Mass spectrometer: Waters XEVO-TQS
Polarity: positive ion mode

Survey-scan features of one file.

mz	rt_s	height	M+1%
564.949	545	7.6e7	-
565.589	545	7.5e7	-
564.885	545	7.3e7	-
564.821	545	6.6e7	-
565.653	545	5.9e7	-
565.781	545	5.8e7	-
564.757	545	5.6e7	-
565.717	545	5.6e7	-
521.167	545	5.5e7	-
521.296	545	5.1e7	-
804.660	545	5.0e7	-
819.830	545	4.9e7	-
672.419	545	4.9e7	-
100.185	545	4.8e7	-
100.121	545	4.5e7	-
787.890	545	4.4e7	-
100.249	545	4.4e7	-
700.327	545	4.4e7	-
761.007	545	4.4e7	-
699.751	545	4.3e7	-
716.905	545	4.3e7	-
672.547	545	4.1e7	-
521.552	545	4.1e7	-
699.687	545	3.9e7	-
587.224	545	3.9e7	-
542.994	545	3.9e7	-
611.931	545	3.8e7	-
521.680	545	3.7e7	-
700.455	545	3.6e7	-
672.675	545	3.6e7	-
521.616	545	3.6e7	-
717.225	545	3.4e7	-
612.187	545	3.4e7	-
543.570	545	3.3e7	-
69.013	548	6.4e7	-
804.788	548	5.1e7	-
68.565	548	4.9e7	-
116.251	548	4.9e7	-
804.916	548	4.8e7	-
699.815	548	4.8e7	-
543.122	548	4.4e7	-
543.250	548	4.3e7	-
731.883	548	4.2e7	-
583.960	548	4.1e7	-
69.269	548	4.1e7	-
731.947	548	4.0e7	-
572.950	548	3.9e7	-
732.075	548	3.8e7	-
731.819	548	3.8e7	-
743.724	548	3.7e7	-
732.203	548	3.6e7	-
732.139	548	3.5e7	-
658.145	548	3.5e7	-
499.405	548	3.4e7	-
68.885	550	6.7e7	-
68.693	550	6.5e7	-
69.077	550	6.2e7	-
68.949	550	6.1e7	-
68.757	550	6.1e7	-
69.141	550	6.0e7	-
69.205	550	5.6e7	-
68.629	550	5.1e7	-
787.954	550	4.9e7	-
848.890	550	4.7e7	-
820.342	550	4.5e7	-
573.014	550	4.5e7	-
499.277	550	4.4e7	-
251.885	550	4.4e7	-
543.378	550	4.4e7	-
543.058	550	4.1e7	-
819.702	550	4.0e7	-
805.300	550	3.6e7	-
820.790	550	3.5e7	-
657.633	550	3.5e7	-
657.825	550	3.3e7	-
521.104	552	5.4e7	-
499.149	552	4.9e7	-
520.975	552	4.4e7	-
521.488	552	4.2e7	-
520.783	552	3.7e7	-
658.209	552	3.7e7	-
543.506	552	3.6e7	-
658.721	552	3.2e7	-
363.259	554	4.4e7	-
499.341	554	4.1e7	-
171.938	558	2.5e7	-
172.002	558	2.3e7	-
182.500	562	8.8e7	-
141.662	562	8.3e7	-
144.287	562	8.2e7	-
141.918	562	8.1e7	-
141.726	562	8.0e7	-
141.598	562	8.0e7	-
142.110	562	7.8e7	-
141.534	562	7.6e7	-
141.470	562	7.3e7	-
142.174	562	6.2e7	-
141.406	562	6.0e7	-
147.359	562	5.9e7	-
138.974	562	5.2e7	-
138.910	562	5.1e7	-
146.015	562	5.1e7	-
145.951	562	5.1e7	-
145.887	562	5.1e7	-
139.038	562	4.9e7	-
138.654	562	4.9e7	-
139.102	562	4.8e7	-
138.846	562	4.7e7	-
138.782	562	4.7e7	-
145.439	562	4.6e7	-
145.695	562	4.5e7	-
145.631	562	4.5e7	-
146.079	562	4.4e7	-
138.718	562	4.3e7	-
138.590	562	4.3e7	-
139.166	562	4.2e7	-
146.143	562	4.2e7	-
146.271	562	4.1e7	-
125.980	562	4.1e7	-
145.567	562	4.0e7	-
125.852	562	4.0e7	-
125.788	562	4.0e7	-
126.044	562	3.9e7	-
126.108	562	3.9e7	-
137.950	562	3.8e7	-
137.758	562	3.7e7	-
125.660	562	3.7e7	-
137.822	562	3.7e7	-
125.916	562	3.6e7	-
141.342	562	3.6e7	-
125.724	562	3.6e7	-
125.596	562	3.6e7	-
138.462	562	3.5e7	-
146.207	562	3.5e7	-
139.806	562	3.4e7	-
97.817	562	3.4e7	-
166.690	562	3.4e7	-
182.308	562	3.4e7	-
166.882	562	3.3e7	-
138.078	562	3.3e7	-
137.694	562	3.2e7	-
97.881	562	3.2e7	-
166.626	562	3.2e7	-
138.014	562	3.2e7	-
166.946	562	3.2e7	-
126.172	562	3.2e7	-
139.934	562	3.1e7	-
97.945	562	3.1e7	-
137.630	562	3.1e7	-
139.230	562	3.0e7	-
139.742	562	2.9e7	-
166.562	562	2.9e7	-
138.142	562	2.9e7	-
97.625	562	2.8e7	-
98.073	562	2.8e7	-
97.753	562	2.8e7	-
97.689	562	2.7e7	-
139.678	562	2.7e7	-
140.126	562	2.7e7	-
125.468	562	2.7e7	-
167.074	562	2.7e7	-
166.498	562	2.7e7	-
139.550	562	2.6e7	-
167.138	562	2.6e7	-
147.743	562	2.6e7	-
147.423	562	2.6e7	-
166.434	562	2.6e7	-
98.009	562	2.5e7	-
147.807	562	2.5e7	-
139.998	562	2.4e7	-
98.137	562	2.4e7	-
148.063	562	2.3e7	-
147.871	562	2.3e7	-
137.502	562	2.3e7	-
147.679	562	2.3e7	-
97.561	562	2.3e7	-
138.206	562	2.3e7	-
140.062	562	2.3e7	-
97.497	562	2.2e7	-
267.887	562	2.2e7	-
147.615	562	2.2e7	-
267.759	562	2.1e7	-
125.404	562	2.1e7	-
267.439	562	2.1e7	-
147.487	562	2.1e7	-
147.551	562	2.1e7	-
267.631	562	2.1e7	-
267.695	562	2.0e7	-
267.567	562	2.0e7	-
98.201	562	1.9e7	-
265.518	562	1.9e7	-
267.823	562	1.9e7	-
267.375	562	1.8e7	-
266.030	562	1.7e7	-
265.838	562	1.7e7	-
265.454	562	1.7e7	-
148.191	562	1.6e7	-
167.266	562	1.6e7	-
265.582	562	1.6e7	-
104.089	562	1.6e7	-
